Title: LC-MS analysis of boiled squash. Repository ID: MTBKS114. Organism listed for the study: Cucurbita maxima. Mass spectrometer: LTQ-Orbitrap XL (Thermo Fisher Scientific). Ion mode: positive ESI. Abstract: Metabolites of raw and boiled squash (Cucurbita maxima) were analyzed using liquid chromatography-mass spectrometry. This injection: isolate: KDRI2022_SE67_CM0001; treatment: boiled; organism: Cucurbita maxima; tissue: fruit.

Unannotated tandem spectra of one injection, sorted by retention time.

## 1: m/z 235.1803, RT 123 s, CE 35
86.0574 100
87.1184 5

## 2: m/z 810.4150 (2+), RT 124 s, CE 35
666.0797 26
679.8632 57
680.5219 39
723.1097 14
736.3080 100
737.0651 72
788.0567 28
1164.5347 34
1165.5679 18
1221.6211 14

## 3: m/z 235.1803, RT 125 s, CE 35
86.0448 100
87.1393 5

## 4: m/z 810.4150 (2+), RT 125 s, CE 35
665.8823 11
679.7643 31
680.5005 36
722.7200 17
736.5308 100
737.4697 18
788.1762 17
1164.4578 21
1165.5658 15
1221.4966 11

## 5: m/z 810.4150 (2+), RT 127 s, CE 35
666.1590 17
679.7721 30
680.4996 31
722.6419 13
736.5710 100
737.4809 12
788.0125 14
1065.4418 8
1164.4906 21
1165.5839 10

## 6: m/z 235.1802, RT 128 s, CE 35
86.0430 100
87.0502 6

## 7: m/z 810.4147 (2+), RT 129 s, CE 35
666.1114 26
679.8047 45
680.5162 48
722.6583 23
736.3610 100
737.0883 78
788.4995 17
1164.5529 31
1165.4595 14
1221.4900 14

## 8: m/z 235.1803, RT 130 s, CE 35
86.0433 100
87.1452 6

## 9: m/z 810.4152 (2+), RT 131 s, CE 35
666.0967 12
679.7755 32
680.5167 31
722.3185 9
736.5648 100
737.4443 18
788.1412 20
1164.5273 21
1165.5513 12
1221.5388 10

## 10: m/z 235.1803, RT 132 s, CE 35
86.0397 100
87.0717 6

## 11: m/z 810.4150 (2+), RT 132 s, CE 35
665.8869 16
679.7646 47
680.5108 45
722.6551 21
736.4783 100
737.0883 68
787.9724 17
1065.4780 13
1164.4761 29
1165.5713 17

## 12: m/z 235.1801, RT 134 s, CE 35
86.0517 100
87.0530 5

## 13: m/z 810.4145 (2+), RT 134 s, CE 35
666.1130 13
680.0143 53
680.9855 12
722.6248 15
736.6007 100
737.4969 12
787.9467 9
1164.5063 19
1165.4961 12
1221.5649 10

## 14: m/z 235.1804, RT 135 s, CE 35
86.0039 100
87.0643 5

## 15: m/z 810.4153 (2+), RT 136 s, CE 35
665.8795 10
680.0352 54
680.9909 10
722.5881 17
736.6467 100
737.5380 11
787.7810 10
788.5566 13
1164.5034 22
1165.5861 15

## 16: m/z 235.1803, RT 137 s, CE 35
86.0713 100
87.0500 5

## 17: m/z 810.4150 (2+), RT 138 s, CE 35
666.1207 16
679.9859 78
680.9868 14
722.6154 22
736.3563 100
737.0336 74
788.0570 22
1065.4724 16
1164.4858 30
1165.5129 19

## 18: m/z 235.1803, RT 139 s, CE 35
85.9884 100
87.0435 5

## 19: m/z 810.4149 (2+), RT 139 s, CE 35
666.1974 22
679.7763 45
680.5362 40
723.0699 12
736.3785 100
737.0353 68
788.1349 24
1164.4817 27
1165.5728 15
1221.5549 14

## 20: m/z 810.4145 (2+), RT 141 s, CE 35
665.8523 10
666.6430 8
679.7865 29
680.5400 29
736.5754 100
737.5053 10
788.0832 13
1065.4556 8
1164.4795 18
1165.5300 11

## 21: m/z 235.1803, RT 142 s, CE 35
86.0410 100
87.0480 5

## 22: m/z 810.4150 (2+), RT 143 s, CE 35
666.1058 13
679.8687 30
680.5693 25
722.6418 15
736.5574 100
737.5055 11
788.0252 13
1065.4307 9
1164.4862 18
1165.5334 11

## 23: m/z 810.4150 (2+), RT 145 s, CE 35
665.8818 15
679.7770 52
680.4083 35
723.1227 13
736.3749 100
737.0439 86
788.0659 25
1065.4906 16
1164.4983 30
1165.5745 20

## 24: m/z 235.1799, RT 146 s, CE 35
86.0377 100
87.0616 5

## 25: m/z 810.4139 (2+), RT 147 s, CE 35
679.7811 42
680.5186 38
722.6437 17
736.4023 100
737.1163 59
787.8008 11
788.5585 13
793.1722 12
1164.5165 22
1165.5312 15

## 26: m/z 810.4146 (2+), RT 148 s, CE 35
666.5233 9
679.7726 29
680.5283 30
723.1712 8
736.5428 100
737.4428 9
788.0654 14
1065.4915 8
1164.5188 18
1165.5112 10

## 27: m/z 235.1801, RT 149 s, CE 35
86.0345 100
87.1484 5

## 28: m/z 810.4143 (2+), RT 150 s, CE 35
666.1293 19
679.7907 39
680.4645 39
722.5994 17
736.3929 100
737.1330 55
787.7849 14
788.7018 13
1164.5320 28
1165.5372 14

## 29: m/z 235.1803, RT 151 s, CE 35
86.0792 100
87.0623 4

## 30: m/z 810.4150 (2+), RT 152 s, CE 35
680.0117 82
680.9323 14
722.6183 20
736.3740 100
737.0472 82
787.8964 14
788.5588 15
1065.5509 15
1164.4921 30
1165.5762 18

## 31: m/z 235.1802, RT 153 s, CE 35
86.0529 100
87.0605 6

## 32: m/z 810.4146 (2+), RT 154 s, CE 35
666.1819 23
679.8007 46
680.4818 47
736.3630 100
737.0695 74
787.8240 16
788.5765 14
1164.5105 33
1165.5524 18
1221.4679 15

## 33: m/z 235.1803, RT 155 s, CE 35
86.0251 100
87.0871 5

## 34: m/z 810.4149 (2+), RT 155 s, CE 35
666.0929 13
680.1046 58
722.6094 14
736.5831 100
737.4625 18
787.8260 10
788.6836 11
1065.4409 10
1164.5288 23
1165.5612 12

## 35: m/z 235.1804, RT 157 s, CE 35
86.0404 100
87.0873 6

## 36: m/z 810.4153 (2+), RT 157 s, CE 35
666.0535 11
680.0491 55
723.0936 9
736.5488 100
737.4598 16
788.1496 15
1065.4397 9
1164.5099 19
1165.5560 13
1221.4717 9

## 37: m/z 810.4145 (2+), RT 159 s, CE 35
666.4825 9
679.7829 28
680.4982 28
722.4090 9
736.5892 100
737.5157 12
787.8926 10
788.5867 9
1164.4634 20
1165.6123 12

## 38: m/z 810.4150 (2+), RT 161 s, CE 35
666.0242 25
680.0103 90
722.6712 23
736.2718 100
737.0521 75
788.1331 24
1065.4972 12
1164.4885 33
1165.5049 19
1221.5348 14

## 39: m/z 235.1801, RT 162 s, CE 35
86.0151 100
87.0667 6

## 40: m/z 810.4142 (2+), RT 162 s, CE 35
666.1163 16
679.8474 30
680.5317 28
722.5607 14
736.5919 100
737.5416 15
788.5731 11
1065.3823 9
1164.5626 14
1165.4561 10

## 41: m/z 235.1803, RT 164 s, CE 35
86.0931 100
87.1408 5

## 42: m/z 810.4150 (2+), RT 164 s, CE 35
666.0572 14
680.0518 56
722.6194 11
736.5461 100
737.5681 13
787.8470 9
788.5518 8
1065.4586 10
1164.5079 19
1165.5074 12

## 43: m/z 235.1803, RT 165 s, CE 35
86.0593 100
87.0768 5

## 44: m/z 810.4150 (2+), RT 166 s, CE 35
666.0853 24
680.0486 90
723.0467 12
736.2993 100
737.0985 84
788.0606 24
1065.4839 13
1164.5287 29
1165.6099 23
1221.5564 15

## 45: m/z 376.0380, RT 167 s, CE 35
307.9374 100

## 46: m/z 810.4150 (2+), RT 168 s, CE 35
665.8034 9
666.6215 9
680.0498 56
722.8444 13
736.5957 100
737.5381 11
787.8796 9
788.6454 11
1164.5588 21
1165.5247 11

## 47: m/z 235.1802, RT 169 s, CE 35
86.0404 100
87.1479 6

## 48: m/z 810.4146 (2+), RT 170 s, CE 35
666.0801 21
679.8111 59
680.5812 45
736.3452 100
737.0720 75
787.8520 16
788.6207 16
1164.5146 33
1165.5404 19
1221.5658 15

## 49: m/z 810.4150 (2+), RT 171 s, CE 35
666.0795 27
680.0202 88
680.9734 16
736.4276 100
737.0370 90
788.1066 28
1065.3462 14
1164.5724 34
1165.5337 19
1221.5234 15

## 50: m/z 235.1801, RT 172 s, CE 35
86.0509 100
87.0567 6

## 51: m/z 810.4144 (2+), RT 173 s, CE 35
665.8491 15
679.8049 55
680.5886 47
736.3506 100
737.0536 83
787.8369 15
788.5560 16
1065.4821 15
1164.4792 29
1165.5457 16

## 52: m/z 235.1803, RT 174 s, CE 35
86.0289 100
87.1474 5

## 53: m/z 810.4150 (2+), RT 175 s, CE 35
665.9084 16
680.0889 87
681.1370 13
736.3530 100
737.0520 80
788.1641 26
1065.4583 16
1164.5436 30
1165.5049 16
1221.5076 12

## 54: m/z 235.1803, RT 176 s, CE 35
86.0299 100
87.1256 5

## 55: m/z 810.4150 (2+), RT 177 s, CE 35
666.1119 29
679.5933 23
680.2579 85
736.2933 94
737.0029 100
788.1176 25
1065.4805 16
1164.5288 42
1165.5486 20
1221.5413 18

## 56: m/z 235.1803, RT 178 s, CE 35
86.0541 100
87.0700 6

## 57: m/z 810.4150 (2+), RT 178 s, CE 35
666.1229 14
679.7277 35
680.4929 37
722.5272 13
736.5969 100
737.4973 12
788.0403 15
1164.4802 21
1165.5591 13
1221.5604 10

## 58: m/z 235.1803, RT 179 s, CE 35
86.0603 100
87.0325 5

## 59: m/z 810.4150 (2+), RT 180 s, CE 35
666.1310 14
679.8116 30
680.5200 34
722.5606 13
736.5176 100
737.4693 18
788.5934 11
1065.4478 10
1164.4734 20
1165.4734 11

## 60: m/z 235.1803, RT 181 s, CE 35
86.0657 100
87.1263 5

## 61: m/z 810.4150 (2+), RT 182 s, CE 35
666.1072 16
679.8342 35
680.5629 28
722.6478 15
736.5137 100
737.4501 17
787.8149 11
788.5850 9
1164.4634 23
1165.4865 11

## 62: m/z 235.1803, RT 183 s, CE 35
86.0617 100
87.0969 5

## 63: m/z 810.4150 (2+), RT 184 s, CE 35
666.5652 11
679.7830 35
680.4947 29
722.6240 15
736.6449 100
737.5280 12
787.9353 13
1164.5117 21
1165.5579 13
1221.5602 11

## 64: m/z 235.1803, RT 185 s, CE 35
86.0627 100
87.1097 5

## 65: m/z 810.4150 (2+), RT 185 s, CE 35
679.7652 48
680.5321 50
722.3723 13
736.3710 100
737.0530 81
787.8029 15
788.6041 13
1164.4299 31
1165.4993 17
1221.4539 13

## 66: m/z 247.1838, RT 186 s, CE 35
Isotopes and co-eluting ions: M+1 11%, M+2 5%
151.1906 9
173.0499 9
200.0664 48
202.1553 100
203.0271 10
205.0223 18
205.9610 25
218.1528 22
219.1065 10
229.0131 32

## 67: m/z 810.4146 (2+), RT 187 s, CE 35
666.0991 12
679.8282 31
680.5748 32
722.6245 15
736.5753 100
737.5522 13
788.1302 15
1164.4617 19
1165.5220 11
1221.4943 8

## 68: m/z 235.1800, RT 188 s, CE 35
86.0480 100
87.1281 5

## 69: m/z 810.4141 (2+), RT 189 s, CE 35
665.8154 16
680.1015 88
722.6328 18
736.3641 100
737.0457 74
787.7762 14
788.5630 16
1164.4738 31
1165.5065 18
1221.5610 15

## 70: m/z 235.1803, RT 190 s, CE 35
86.0407 100
87.1279 6

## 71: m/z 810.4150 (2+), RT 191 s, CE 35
666.0475 24
679.8995 60
680.5418 44
722.4782 17
736.3703 100
737.0281 87
787.7502 18
1065.5486 17
1164.4941 33
1165.4733 20

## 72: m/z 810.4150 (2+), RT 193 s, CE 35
666.2737 17
679.7651 27
680.4925 32
736.5445 100
737.4570 18
788.0776 20
1065.4432 10
1164.5574 18
1165.5292 12
1222.5591 8

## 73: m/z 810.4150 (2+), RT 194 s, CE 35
665.8670 10
680.0321 57
722.6323 15
736.6009 100
737.4089 14
787.7921 9
788.5089 11
1164.5558 21
1165.4794 12
1221.4617 10

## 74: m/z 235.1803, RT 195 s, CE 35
86.0432 100
87.1258 5

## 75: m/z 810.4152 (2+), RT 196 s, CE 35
666.5770 8
679.7701 31
680.5096 27
722.6019 11
736.6181 100
737.4909 10
788.0955 16
1065.4462 8
1164.4907 19
1165.5068 11

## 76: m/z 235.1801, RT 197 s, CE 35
86.0646 100
87.0709 6

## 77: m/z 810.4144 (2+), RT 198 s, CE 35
666.0558 22
680.0353 100
680.9987 18
736.3132 97
737.0452 78
788.5120 15
1065.4006 13
1164.5588 30
1165.5920 19
1221.5861 16

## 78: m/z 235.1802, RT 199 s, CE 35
86.0556 100
87.1326 6

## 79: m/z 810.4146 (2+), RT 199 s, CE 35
666.0931 15
679.8429 39
680.5517 28
722.5613 15
736.5512 100
737.4578 14
788.0981 15
1065.4681 10
1164.4691 19
1165.5492 13

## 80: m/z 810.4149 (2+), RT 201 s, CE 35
666.1309 14
680.0429 49
680.9849 9
722.6228 12
736.5638 100
737.5225 12
788.0587 16
1164.5486 20
1165.5449 12
1221.5486 8

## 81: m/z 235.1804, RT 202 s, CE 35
86.0618 100
87.0479 6

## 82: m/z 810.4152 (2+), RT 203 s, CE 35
665.8388 10
666.6307 9
679.8062 35
680.5716 27
722.5750 11
736.5622 100
737.5355 13
787.8101 10
1164.5500 21
1165.5525 12

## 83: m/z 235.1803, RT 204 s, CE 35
86.0770 100
87.1245 5

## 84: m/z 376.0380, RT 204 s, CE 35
307.9570 100
308.9636 6

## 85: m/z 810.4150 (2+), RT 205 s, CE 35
666.1713 18
680.0287 58
681.0323 9
723.0064 9
736.5479 100
737.6078 11
787.8118 11
1065.3976 8
1164.4384 19
1165.4922 11

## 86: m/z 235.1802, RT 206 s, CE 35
86.0650 100
87.1322 5

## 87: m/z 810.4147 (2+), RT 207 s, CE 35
666.0908 29
680.0120 98
722.6914 25
736.3845 98
737.0474 100
787.7796 18
788.5477 19
1065.4395 18
1164.4771 36
1165.4840 21

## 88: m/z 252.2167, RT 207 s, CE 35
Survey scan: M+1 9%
207.0975 100
211.0020 26
228.9428 13
234.0957 7
236.2100 4

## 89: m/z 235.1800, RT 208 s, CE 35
86.0426 100
87.0330 6

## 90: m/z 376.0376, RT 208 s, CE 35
307.9470 100
308.9961 5

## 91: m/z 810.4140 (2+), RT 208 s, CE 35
666.0486 11
679.8029 28
680.5054 28
736.5891 100
737.5170 12
787.7901 7
788.6491 8
1065.4575 9
1164.5314 16
1165.5258 10

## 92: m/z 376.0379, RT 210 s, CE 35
307.9809 100

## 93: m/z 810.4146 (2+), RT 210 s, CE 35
666.0695 20
679.8347 62
680.4388 29
722.4140 18
736.3588 100
737.0202 74
788.5307 16
1164.5471 31
1165.5669 17
1221.5896 16

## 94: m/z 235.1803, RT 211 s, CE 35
86.0660 100
87.1445 5

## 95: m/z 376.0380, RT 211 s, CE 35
307.9640 100
309.0590 8

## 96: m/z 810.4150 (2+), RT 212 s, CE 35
666.0532 21
680.0005 81
723.0339 14
736.3126 100
737.0859 77
787.7720 14
788.5978 14
1164.5070 29
1165.5298 17
1221.5254 14

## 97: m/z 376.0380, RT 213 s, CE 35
307.9662 100
309.0627 5

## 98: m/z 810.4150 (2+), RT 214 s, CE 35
666.1066 16
679.8184 39
680.5389 24
722.5508 13
736.5844 100
737.4863 16
788.7308 11
1065.4248 9
1164.5020 23
1165.5417 11

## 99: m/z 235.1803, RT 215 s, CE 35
86.0599 100
87.1340 5

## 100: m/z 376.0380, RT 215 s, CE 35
307.9278 100
308.9983 6
